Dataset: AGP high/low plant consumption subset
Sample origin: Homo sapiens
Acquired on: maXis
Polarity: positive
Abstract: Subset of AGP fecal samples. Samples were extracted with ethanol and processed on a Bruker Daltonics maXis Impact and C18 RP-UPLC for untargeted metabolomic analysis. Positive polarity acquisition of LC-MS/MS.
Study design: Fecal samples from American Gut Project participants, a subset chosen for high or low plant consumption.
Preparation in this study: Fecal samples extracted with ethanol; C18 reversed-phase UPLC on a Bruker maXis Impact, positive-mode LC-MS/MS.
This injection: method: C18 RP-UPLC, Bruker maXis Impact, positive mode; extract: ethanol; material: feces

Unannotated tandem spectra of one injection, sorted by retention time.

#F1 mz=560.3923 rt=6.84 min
82.068:2 105.067:2 121.066:2 129.072:2 133.058:2 147.103:2 153.073:2 180.138:3 183.059:2 190.119:3 197.035:2 207.111:2 208.136:3 261.160:2 369.223:2 380.019:2 385.230:2 387.226:4 388.250:7 498.344:2 500.376:7 534.736:2 557.372:2 557.862:2 558.201:3 558.309:2 558.376:15 560.392:100

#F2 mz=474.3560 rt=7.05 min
97.065:2 98.029:2 98.979:2 107.048:2 127.113:2 135.113:1 157.118:2 165.057:2 173.137:1 189.160:1 196.114:2 227.127:2 237.006:1 273.172:2 290.153:2 309.315:1 312.670:1 360.208:1 362.200:2 395.369:1 428.896:1 455.348:2 468.289:2 469.041:1 471.334:2 471.897:1 472.325:4 474.355:100

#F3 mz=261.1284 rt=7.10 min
119.086:10 145.049:11 174.106:10 259.116:11 261.130:100

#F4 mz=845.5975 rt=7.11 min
227.199:5 228.202:2 283.262:3 284.267:1 311.295:3 312.300:1 645.428:1 646.410:1 807.998:2 841.637:1 842.650:1 843.606:1 845.598:100

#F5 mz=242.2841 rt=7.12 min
99.080:13 213.133:5 242.283:100

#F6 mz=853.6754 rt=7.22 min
245.936:1 283.260:2 284.269:1 311.293:2 312.294:1 431.944:1 563.982:1 791.584:1 808.000:7 809.004:2 849.731:1 850.046:2 850.722:1 853.675:100

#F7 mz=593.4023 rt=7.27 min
139.074:5 149.065:2 153.051:2 156.113:2 167.069:2 185.080:2 193.049:2 198.077:2 213.077:2 229.066:2 267.129:2 269.091:2 270.124:2 276.237:2 328.342:2 347.113:2 369.129:3 374.312:2 405.342:2 419.244:2 420.236:3 456.663:2 481.278:3 531.365:3 573.425:2 590.391:2 591.389:33 593.401:100

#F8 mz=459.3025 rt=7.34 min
124.081:2 159.020:6 231.136:2 235.051:57 235.220:2 236.049:3 249.181:2 291.112:34 292.119:7 295.278:2 311.290:4 347.176:100 348.182:20 349.194:4 388.207:2 403.240:91 404.243:15 423.365:3 457.341:3 459.303:19

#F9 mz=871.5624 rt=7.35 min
117.088:2 175.128:2 227.205:2 279.226:2 301.143:9 302.137:3 403.248:2 413.266:100 414.269:24 415.266:7 481.283:63 482.285:15 869.654:2

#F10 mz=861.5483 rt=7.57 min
83.051:4 107.048:6 147.080:9 149.059:17 163.111:100 164.114:15 205.121:12 219.173:21 267.121:6 365.197:6 415.174:54 416.175:11 471.237:64 472.243:18 473.241:4 527.300:55 528.303:20 563.224:8 581.238:26 582.242:11 619.290:7 637.300:34 638.298:10 675.354:14 693.361:15 731.420:14 732.416:9 749.436:5

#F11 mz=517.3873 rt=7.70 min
90.009:5 114.066:11 153.060:9 175.110:7 189.091:5 189.126:7 233.113:68 234.114:5 234.137:12 235.130:8 250.150:11 251.051:36 252.058:7 258.109:8 269.062:7 295.224:7 307.110:5 349.285:5 363.165:15 364.149:6 419.233:14 475.294:11 497.462:11 514.502:5 515.332:16 515.406:16 515.881:8 517.385:100

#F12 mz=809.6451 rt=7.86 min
145.091:1 176.111:1 178.118:1 191.090:1 203.910:1 208.098:1 214.155:2 219.175:1 242.149:1 261.169:1 270.146:1 277.131:1 283.265:2 287.145:1 306.168:1 311.294:2 312.302:2 334.163:1 337.131:1 352.174:5 426.235:1 464.299:1 524.351:1 553.419:1 725.867:1 805.678:1 806.544:1 809.646:100

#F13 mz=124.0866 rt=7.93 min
123.092:21 123.570:4 124.051:6 124.086:100 124.359:3

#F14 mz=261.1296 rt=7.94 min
259.025:11 259.112:12 261.128:100

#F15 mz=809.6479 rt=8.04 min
283.259:1 284.268:1 311.298:1 553.409:1 809.649:100

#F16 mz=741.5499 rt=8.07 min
166.103:1 171.065:1 189.129:1 199.166:1 217.119:1 227.107:1 227.198:1 229.212:1 244.130:1 256.234:1 279.257:1 290.139:1 305.170:1 308.149:3 309.093:1 411.367:1 443.287:1 460.257:1 511.262:1 513.360:1 541.377:1 560.536:1 572.391:2 573.394:1 684.519:1 737.601:1 738.582:1 741.550:100

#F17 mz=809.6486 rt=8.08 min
283.262:1 284.266:1 311.294:2 312.298:1 805.702:1 809.648:100

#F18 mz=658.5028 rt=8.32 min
87.044:2 125.136:3 197.077:2 225.074:3 227.087:2 279.161:2 302.098:3 306.125:2 322.127:2 361.238:2 432.239:5 434.251:12 489.318:2 535.787:2 544.346:2 545.354:4 546.382:13 547.373:4 548.390:5 549.326:2 551.365:2 629.010:2 634.362:2 641.490:2 655.498:6 656.432:3 656.487:19 658.497:100

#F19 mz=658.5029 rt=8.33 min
109.102:1 123.043:1 151.091:2 153.095:2 183.104:1 209.080:2 221.135:2 225.058:2 225.078:2 241.069:2 249.184:2 284.266:1 322.126:3 369.341:1 407.755:2 432.226:4 433.232:2 434.254:5 442.378:1 518.403:2 544.356:4 546.381:15 547.386:3 556.234:2 654.493:3 655.504:24 656.487:35 658.502:100

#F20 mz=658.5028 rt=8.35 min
87.043:2 89.062:2 113.058:3 123.096:2 145.104:2 182.124:3 187.147:2 228.209:3 266.078:2 361.228:2 416.238:3 426.273:3 432.217:3 434.253:4 439.243:3 544.365:4 546.380:20 547.369:4 616.716:3 627.236:3 652.301:3 654.508:15 655.036:2 655.503:100 655.576:4 655.727:3 656.493:32 658.502:94

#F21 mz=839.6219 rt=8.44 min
108.089:1 117.092:2 157.119:2 181.154:1 195.155:1 227.197:3 228.197:2 309.278:2 310.282:1 335.951:1 337.314:1 348.143:3 427.195:1 529.313:1 564.970:1 590.881:1 639.452:1 645.441:1 675.980:1 721.539:1 761.633:1 807.990:1 835.665:41 836.024:2 836.665:25 837.079:1 837.670:8 839.624:100

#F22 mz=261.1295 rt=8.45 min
109.099:12 119.059:9 165.089:15 173.024:6 226.885:6 259.096:23 261.129:100

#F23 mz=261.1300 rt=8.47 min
84.966:5 259.120:16 261.132:100

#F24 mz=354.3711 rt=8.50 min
95.050:9 113.059:12 124.056:10 139.118:12 201.177:6 294.179:9 354.374:100

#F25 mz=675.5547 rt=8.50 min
87.043:2 109.099:1 117.088:2 131.080:1 169.096:2 181.100:1 190.997:2 198.226:1 284.256:1 305.242:2 308.779:2 309.276:10 310.285:2 322.231:1 391.763:2 415.098:1 429.364:1 487.318:2 626.911:1 632.413:2 636.614:2 637.592:1 643.497:1 656.502:1 673.459:2 673.500:3 673.695:2 675.555:100

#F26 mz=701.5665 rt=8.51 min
83.044:1 112.110:2 119.077:1 123.082:1 124.081:2 145.085:1 161.058:1 187.112:1 223.101:2 265.845:1 283.264:1 288.115:1 290.207:1 297.138:1 309.255:1 310.293:1 316.180:1 325.161:1 362.195:1 400.245:1 426.223:1 505.521:1 559.490:1 595.533:1 644.608:2 697.880:1 699.577:1 701.567:100

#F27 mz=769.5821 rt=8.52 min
87.044:1 227.197:1 228.203:1 238.070:1 255.228:1 256.237:1 284.264:1 424.268:1 480.331:1 554.404:2 555.412:1 610.466:1 766.628:1 769.581:100

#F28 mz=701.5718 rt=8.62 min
99.081:2 111.116:1 143.107:1 163.077:1 166.060:2 215.174:1 223.110:1 235.166:1 250.144:1 299.140:1 309.281:1 311.289:1 312.291:1 325.277:1 384.379:2 390.272:2 411.357:1 413.285:1 415.265:1 436.867:1 462.361:1 466.368:1 599.377:1 685.921:1 698.563:2 699.473:2 699.530:2 701.573:100

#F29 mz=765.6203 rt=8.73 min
120.086:1 145.084:1 160.121:1 161.133:1 233.175:1 243.133:1 244.130:1 255.229:1 258.274:1 283.257:1 284.264:1 290.135:1 296.292:1 311.292:2 312.298:1 313.097:1 334.113:1 357.281:1 435.268:1 563.366:1 705.380:1 722.018:1 723.523:1 762.499:1 762.573:1 763.528:1 763.579:1 765.621:100

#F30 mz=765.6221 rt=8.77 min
283.264:1 311.297:1 765.622:100

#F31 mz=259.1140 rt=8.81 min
90.977:12 134.076:18 200.128:13 204.113:14 257.106:15 259.115:100

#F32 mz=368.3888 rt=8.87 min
88.078:10 95.080:7 100.078:8 103.040:9 111.117:8 113.064:8 142.117:6 149.132:6 184.895:7 186.183:5 187.117:7 309.169:8 323.246:4 366.378:5 368.386:100

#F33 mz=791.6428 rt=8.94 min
95.086:1 108.085:1 117.090:2 129.073:1 137.104:1 186.121:1 190.906:1 191.106:1 267.159:1 274.208:1 283.263:1 309.276:3 311.266:1 311.298:1 333.153:1 337.306:1 416.041:1 457.352:1 508.334:1 527.232:1 577.506:1 623.468:1 771.665:1 788.591:1 788.698:9 789.704:5 790.075:1 791.638:100

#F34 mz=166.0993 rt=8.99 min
124.085:100

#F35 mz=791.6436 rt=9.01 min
189.960:1 193.103:1 217.155:1 227.197:2 255.231:6 256.230:2 283.264:5 289.144:1 309.276:1 310.286:3 311.299:5 315.243:1 337.010:1 411.396:1 433.045:1 515.334:1 537.893:1 581.403:1 787.570:1 787.621:1 788.538:1 788.597:1 788.695:7 789.093:1 789.535:1 789.594:1 789.705:2 791.639:100

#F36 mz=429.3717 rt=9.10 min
107.086:7 145.098:9 149.096:14 150.142:14 151.148:9 159.118:8 163.106:25 165.092:87 166.093:12 167.087:10 177.089:8 187.144:13 191.106:10 191.175:7 203.106:7 205.100:11 205.117:12 286.227:9 287.147:8 289.215:22 303.228:8 359.217:8 359.284:8 373.316:10 397.228:9 411.354:8 427.294:45 429.376:100

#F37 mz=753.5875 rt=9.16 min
85.075:1 95.087:1 109.098:1 173.131:1 185.137:1 227.204:1 231.212:1 233.201:1 256.232:1 258.112:1 283.268:2 297.224:1 301.218:1 311.302:1 367.108:1 389.256:1 413.326:1 470.355:1 489.947:1 525.377:1 553.429:1 615.491:1 706.494:1 733.073:1 745.187:1 751.466:1 751.615:5 753.587:100

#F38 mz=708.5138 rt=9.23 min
147.115:3 251.046:14 307.107:4 327.078:26 328.083:7 363.171:3 383.141:19 384.147:3 439.203:36 440.206:11 495.266:74 496.268:23 497.277:3 551.330:23 552.336:9 607.392:20 608.390:7 609.399:2 663.454:100 664.457:44 665.461:8 708.510:12

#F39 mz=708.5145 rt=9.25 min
147.117:3 251.045:13 252.050:3 307.109:3 327.080:44 328.080:8 383.139:28 384.140:5 439.203:48 440.208:15 495.267:100 496.270:34 497.273:6 551.330:31 552.331:8 607.392:23 608.395:7 663.454:94 664.460:47 665.460:7 708.512:16

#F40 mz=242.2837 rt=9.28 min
241.959:7 242.110:14 242.245:7 242.284:100

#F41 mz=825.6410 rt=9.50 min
211.060:1 255.230:1 283.265:3 284.262:2 285.268:1 540.519:1 569.402:1 618.304:1 821.691:1 822.262:1 822.532:1 823.103:1 825.644:100

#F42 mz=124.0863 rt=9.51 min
123.091:18 124.088:100

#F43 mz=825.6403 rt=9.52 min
167.078:1 246.051:1 252.194:2 256.229:2 262.253:1 269.027:2 283.257:1 284.268:1 311.303:1 328.230:2 340.324:1 587.246:1 601.384:1 648.637:1 668.792:1 687.550:1 708.321:1 788.564:1 821.458:1 821.526:1 821.630:1 821.706:1 822.637:1 823.398:1 823.533:1 823.596:1 823.691:1 825.645:100

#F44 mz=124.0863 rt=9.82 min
108.047:11 124.088:100

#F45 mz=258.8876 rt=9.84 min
90.841:12 90.976:100 93.806:5 257.097:11

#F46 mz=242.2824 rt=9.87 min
90.979:13 154.063:13 174.017:15 242.284:100

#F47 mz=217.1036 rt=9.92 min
95.061:100 179.141:71

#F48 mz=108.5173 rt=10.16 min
88.003:25 96.067:26 97.010:30 97.948:23 98.009:29 106.015:100

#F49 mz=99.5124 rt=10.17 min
74.940:10 87.005:8 87.979:10 88.005:24 88.021:9 96.010:8 96.896:5 97.010:100 97.097:5 98.008:36

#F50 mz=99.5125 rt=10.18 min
74.936:4 87.004:16 88.006:32 88.030:5 89.005:12 92.948:8 94.910:2 96.011:20 97.010:100 98.008:9

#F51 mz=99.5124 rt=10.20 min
74.937:5 79.000:6 87.005:22 88.005:57 92.945:2 96.008:33 96.107:8 97.010:100 97.058:6 97.115:8 98.011:18
